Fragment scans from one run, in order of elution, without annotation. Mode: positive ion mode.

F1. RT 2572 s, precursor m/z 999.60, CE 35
* '342.15','12'
* '413.13','24'
* '458.30','6'
* '542.16','67'
* '641.24','100'
* '754.47','28'
* '981.74','6'

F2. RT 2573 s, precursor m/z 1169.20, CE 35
* '857.59','28'
* '858.33','41'
* '938.64','20'
* '968.97','97'
* '1008.39','19'
* '1017.82','53'
* '1025.73','36'
* '1046.45','40'
* '1063.65','30'
* '1088.87','19'
* '1132.53','24'
* '1151.18','20'
* '1152.50','30'
* '1153.31','100'

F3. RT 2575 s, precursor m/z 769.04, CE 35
* '500.42','44'
* '556.78','58'
* '572.36','58'
* '586.99','64'
* '637.56','40'
* '656.71','82'
* '697.87','100'
* '703.71','54'
* '750.75','53'
* '759.69','42'

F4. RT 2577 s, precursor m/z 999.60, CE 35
* '342.06','12'
* '413.31','22'
* '458.48','5'
* '541.59','4'
* '542.30','56'
* '641.25','100'
* '753.81','6'
* '754.46','25'
* '980.72','5'
* '981.59','6'

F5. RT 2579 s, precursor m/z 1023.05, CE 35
* '782.23','39'
* '857.92','33'
* '922.64','28'
* '938.73','16'
* '952.90','16'
* '964.16','19'
* '968.76','100'
* '969.46','23'
* '1000.81','17'
* '1003.60','21'

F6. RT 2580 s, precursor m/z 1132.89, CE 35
* '980.74','12'
* '1004.97','10'
* '1017.25','14'
* '1025.79','11'
* '1037.61','16'
* '1078.45','13'
* '1100.77','27'
* '1103.04','16'
* '1112.62','11'
* '1113.77','17'
* '1116.73','100'
* '1119.23','13'

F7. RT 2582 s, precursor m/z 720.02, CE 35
* '559.42','31'
* '586.86','44'
* '596.41','33'
* '602.48','80'
* '605.59','31'
* '635.35','42'
* '652.94','61'
* '692.53','100'
* '695.87','38'
* '698.69','86'
* '699.72','47'
* '700.61','34'
* '701.52','83'
* '702.49','93'
* '705.57','34'
* '707.91','40'

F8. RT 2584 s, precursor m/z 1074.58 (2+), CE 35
* '864.95','20'
* '954.57','72'
* '1018.23','25'
* '1034.69','21'
* '1041.75','100'
* '1042.67','32'
* '1043.49','19'
* '1056.68','46'
* '1057.54','19'
* '1107.08','34'
* '1119.54','21'
* '1125.23','27'
* '1127.78','25'
* '1138.93','21'
* '1176.68','32'
* '1194.46','40'
* '1204.72','36'
* '1252.42','19'
* '1308.29','25'
* '1312.82','28'
* '1355.89','22'
* '1420.95','39'

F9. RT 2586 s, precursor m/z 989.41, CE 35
* '692.51','15'
* '723.24','14'
* '901.36','42'
* '926.07','15'
* '942.27','21'
* '943.36','29'
* '949.13','20'
* '949.89','25'
* '957.83','19'
* '961.39','100'
* '962.50','18'
* '964.58','22'
* '965.89','18'
* '971.72','21'
* '972.73','22'
* '973.80','24'
* '974.82','49'
* '975.52','72'
* '977.53','21'
* '978.67','14'

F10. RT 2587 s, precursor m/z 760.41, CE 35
* '366.10','4'
* '383.27','11'
* '443.31','8'
* '530.17','10'
* '546.26','5'
* '593.28','8'
* '594.28','5'
* '601.48','5'
* '611.29','100'
* '628.69','6'
* '629.30','91'
* '742.31','19'

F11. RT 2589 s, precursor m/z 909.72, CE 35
* '637.66','9'
* '768.97','9'
* '775.43','23'
* '782.17','46'
* '837.18','35'
* '857.77','14'
* '876.86','15'
* '879.41','100'
* '891.09','12'
* '892.52','21'
* '894.51','12'
* '895.29','47'
* '896.86','9'

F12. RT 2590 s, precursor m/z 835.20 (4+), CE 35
* '379.76','26'
* '605.58','36'
* '661.71','24'
* '758.50','74'
* '759.59','56'
* '765.46','88'
* '780.30','45'
* '787.86','31'
* '791.33','30'
* '802.82','31'
* '803.50','55'
* '816.98','38'
* '817.60','42'
* '818.60','23'
* '819.75','27'
* '822.23','100'
* '932.62','31'
* '951.39','31'
* '1008.90','53'
* '1065.29','30'
* '1204.20','35'
* '1291.55','30'

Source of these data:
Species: Homo sapiens
Instrument: Thermo LTQ XL
Study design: In-gel proteomic characterization of pooled exercise-induced sweat to deepen coverage of the sweat protein content. Pooled sweat was separated on two SDS-PAGE gels with different loading (peptide-based vs protein-based), and gel slices were analysed.
Sample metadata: method: gel loaded with 2ug_Protein; treatment: exercise on treadmill; material: sweat; fraction: gel slice P
Dataset: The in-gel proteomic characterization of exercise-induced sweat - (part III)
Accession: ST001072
